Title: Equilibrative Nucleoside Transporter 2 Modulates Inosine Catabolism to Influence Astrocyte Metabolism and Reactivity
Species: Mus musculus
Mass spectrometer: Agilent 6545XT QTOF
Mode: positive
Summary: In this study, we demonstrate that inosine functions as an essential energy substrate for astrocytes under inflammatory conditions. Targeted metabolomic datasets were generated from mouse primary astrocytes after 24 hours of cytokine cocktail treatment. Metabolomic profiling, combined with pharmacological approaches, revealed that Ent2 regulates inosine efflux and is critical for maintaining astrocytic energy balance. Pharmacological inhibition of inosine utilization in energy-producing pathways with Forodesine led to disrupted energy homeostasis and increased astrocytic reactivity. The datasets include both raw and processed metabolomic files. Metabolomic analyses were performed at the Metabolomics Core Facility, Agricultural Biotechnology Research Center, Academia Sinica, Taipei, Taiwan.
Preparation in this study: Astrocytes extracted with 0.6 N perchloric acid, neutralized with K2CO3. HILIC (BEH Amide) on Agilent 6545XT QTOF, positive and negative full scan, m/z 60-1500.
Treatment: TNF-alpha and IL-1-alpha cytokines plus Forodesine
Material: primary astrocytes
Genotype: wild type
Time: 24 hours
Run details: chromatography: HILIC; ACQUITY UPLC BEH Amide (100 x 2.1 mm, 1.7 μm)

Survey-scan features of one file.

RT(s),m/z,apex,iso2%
48,654.331,7.9e3,6
48,695.357,5.5e3,-
49,371.100,3.4e3,17
49,589.325,2.9e3,-
49,554.174,1.9e3,29
49,543.342,1.9e3,-
49,531.273,1.8e3,-
49,434.313,5.1e4,-
49,491.359,3.1e4,-
49,463.129,2.8e3,22
49,223.063,2.6e3,-
49,297.082,1.7e3,-
49,548.299,1.6e3,-
50,393.288,5.5e5,1
50,376.260,2.7e5,1
50,398.241,1.3e4,-
50,473.264,7.1e3,-
50,415.212,4.4e4,2
50,432.237,1.3e4,3
50,135.017,6.2e3,-
50,119.086,4.3e3,-
50,137.013,1.8e3,-
50,723.923,1.8e3,-
50,424.363,1.6e3,-
50,135.081,1.6e3,-
51,368.982,2.9e3,-
51,370.979,2.5e3,-
51,721.926,2.5e3,-
51,288.289,2.1e3,-
51,487.961,1.7e3,-
55,343.295,1.8e3,-
55,428.284,1.8e3,-
55,384.259,1.5e3,-
56,215.126,3.0e3,-
56,98.975,2.9e3,-
56,306.242,1.8e3,-
56,273.166,1.8e3,-
60,261.130,1.7e3,-
61,224.128,5.5e3,-
62,118.086,2.6e3,-
66,217.104,3.0e3,-
67,239.148,3.3e3,-
67,181.026,2.4e3,-
67,283.174,1.7e3,-
67,195.123,4.1e3,-
67,257.971,3.2e3,-
67,187.053,1.6e3,-
67,130.159,1.6e3,-
68,312.977,7.6e4,7
68,344.019,1.0e4,-
68,298.096,7.2e3,-
68,136.062,2.3e3,-
74,74.096,3.3e3,-
74,157.083,2.7e4,1
74,102.128,1.8e3,-
75,174.004,6.9e4,6
75,107.073,2.1e3,-
75,81.070,1.6e3,-
75,120.081,1.5e3,-
75,387.101,1.5e3,-
75,231.027,1.3e6,6
75,199.984,4.9e5,5
75,122.097,4.0e5,-
75,253.008,4.7e4,5
75,136.112,3.7e4,-
75,142.962,3.4e4,7
75,116.017,2.4e4,-
75,58.065,1.5e4,-
75,116.983,1.1e4,7
75,150.128,9.4e3,-
75,121.089,4.7e3,-
75,108.080,4.0e3,-
75,164.144,3.9e3,-
75,114.967,3.1e3,-
75,88.112,1.8e3,-
76,156.139,1.3e5,-
76,116.107,3.9e4,-
76,142.122,3.6e4,-
76,192.160,3.1e4,1
76,84.974,5.3e3,-
76,386.156,3.9e3,11
76,268.981,3.2e3,-
76,180.175,2.2e3,-
76,154.123,2.1e3,-
76,106.066,1.8e3,-
76,162.127,1.8e3,-
76,372.140,1.8e3,-
76,148.112,1.7e3,-
76,198.149,2.8e3,-
76,152.107,2.0e3,-
76,100.076,1.9e3,-
76,77.038,1.9e3,-
76,170.117,1.7e3,-
76,70.029,1.7e3,-
76,97.065,1.7e3,-
77,138.091,5.5e4,-
77,119.086,2.8e3,-
77,130.086,1.9e3,-
77,281.161,1.9e3,-
77,96.069,1.8e3,-
77,195.123,9.5e4,-
77,239.149,8.4e4,-
77,123.055,4.8e4,-
77,283.175,4.2e4,-
77,212.119,4.0e4,-
77,257.971,4.0e4,7
77,368.016,3.4e4,6
77,217.104,2.9e4,-
77,344.228,2.6e4,-
77,343.295,2.3e4,-
77,388.254,2.3e4,-
77,187.053,2.2e4,-
77,229.010,2.0e4,-
77,83.060,1.7e4,4
77,432.280,1.7e4,-
77,133.086,1.6e4,-
77,111.091,1.3e4,-
77,327.201,1.2e4,-
77,367.132,1.2e4,-
77,371.326,1.1e4,-
77,261.131,1.0e4,-
77,300.201,1.0e4,-
77,476.306,9.9e3,-
77,97.076,9.1e3,-
77,202.180,9.1e3,-
77,316.988,7.9e3,-
77,520.332,7.3e3,-
77,286.997,7.2e3,-
77,461.134,6.7e3,12
77,227.176,5.7e3,-
77,177.112,5.3e3,-
77,400.343,5.3e3,-
77,213.032,5.2e3,-
77,564.358,4.7e3,-
77,305.157,4.5e3,-
77,228.116,4.5e3,-
77,399.357,4.1e3,-
77,143.082,3.9e3,-
77,240.232,3.8e3,-
77,285.290,3.8e3,-
77,459.119,3.6e3,-
77,312.046,3.5e3,-
77,304.300,3.4e3,-
77,371.227,3.3e3,-
77,244.264,3.1e3,-
77,139.123,2.8e3,-
77,608.384,2.7e3,-
77,297.101,2.7e3,-
77,147.988,2.5e3,-
77,110.071,2.4e3,-
77,289.013,2.4e3,-
77,300.278,2.3e3,-
77,283.949,2.3e3,-
77,247.020,2.0e3,-
77,196.169,1.9e3,-
77,115.087,1.5e3,-
77,268.263,1.5e3,-
77,461.043,1.5e3,-
78,312.978,1.0e6,16
78,344.021,3.6e5,-
78,366.002,1.1e5,-
78,346.034,1.0e5,6
78,125.071,5.1e4,-
78,89.060,3.1e4,8
78,157.097,1.8e4,-
78,402.072,1.4e4,-
78,404.087,8.1e3,-
78,315.976,7.9e3,-
78,151.096,7.8e3,-
78,119.038,6.9e3,-
78,381.974,5.5e3,-
78,59.060,4.9e3,-
78,80.050,4.2e3,-
78,82.065,3.7e3,-
78,108.044,3.6e3,-
78,502.292,3.1e3,-
78,126.071,2.9e3,-
78,383.988,2.5e3,-
78,115.056,2.2e3,-
78,99.055,2.1e3,-
78,226.928,1.8e3,-
78,298.098,3.4e5,2
78,136.062,7.2e4,-
78,117.023,2.0e4,-
78,173.078,8.3e3,-
78,77.017,3.7e3,-
78,81.045,2.8e3,-
78,102.012,1.7e3,-
78,163.043,1.7e3,-
78,75.001,1.5e3,-
79,130.160,8.6e3,-
79,82.053,4.7e3,-
79,435.285,4.2e3,-
79,111.055,2.0e4,-
82,175.053,2.3e3,-
83,226.180,9.0e3,-
83,266.172,4.1e3,-
83,174.076,2.8e3,-
85,181.109,5.7e3,-
85,86.060,1.6e3,-
